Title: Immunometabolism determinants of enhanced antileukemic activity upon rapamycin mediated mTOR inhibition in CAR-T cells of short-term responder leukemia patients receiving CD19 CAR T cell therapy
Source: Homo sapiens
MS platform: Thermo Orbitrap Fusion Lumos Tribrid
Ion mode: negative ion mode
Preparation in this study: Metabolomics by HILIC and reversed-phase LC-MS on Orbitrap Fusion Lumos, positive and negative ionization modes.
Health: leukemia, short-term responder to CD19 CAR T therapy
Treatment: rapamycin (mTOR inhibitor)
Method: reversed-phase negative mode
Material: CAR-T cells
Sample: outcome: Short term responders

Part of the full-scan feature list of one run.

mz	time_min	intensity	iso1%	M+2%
603.714	0.19	9.2e4	-	-
457.763	0.19	8.7e4	-	-
531.763	0.19	8.1e4	-	-
128.878	0.19	7.9e4	-	-
464.799	0.19	6.8e4	-	-
566.721	0.21	7.7e4	-	-
170.871	0.22	1.5e5	-	-
294.831	0.22	1.2e5	-	-
570.714	0.22	1.1e5	29	-
132.868	0.22	6.8e5	-	-
134.865	0.22	6.1e5	-	-
521.774	0.22	4.9e5	-	-
305.861	0.22	4.0e5	-	-
455.787	0.22	3.1e5	-	-
297.827	0.22	2.3e5	-	-
136.863	0.22	2.2e5	-	-
385.833	0.22	1.6e5	-	-
126.881	0.22	1.0e5	-	-
172.868	0.22	1.0e5	-	-
357.838	0.22	8.8e4	-	-
537.717	0.22	6.9e4	-	-
445.756	0.22	6.9e4	-	-
290.854	0.24	4.9e5	-	-
443.758	0.24	1.4e5	-	-
523.774	0.24	1.2e5	-	-
644.715	0.24	1.2e5	-	-
457.783	0.24	1.1e5	-	-
299.825	0.24	7.6e4	-	-
263.866	0.24	1.6e5	-	-
611.718	0.24	7.4e4	-	-
145.051	0.24	7.0e4	-	-
180.973	0.28	3.1e5	-	-
496.789	0.28	1.8e5	-	-
511.792	0.28	1.4e5	-	-
375.843	0.29	4.1e5	-	-
246.864	0.32	1.3e5	-	-
465.787	0.32	8.7e4	-	-
379.786	0.32	7.5e4	-	-
467.786	0.33	9.4e4	-	-
188.888	0.33	7.1e4	-	-
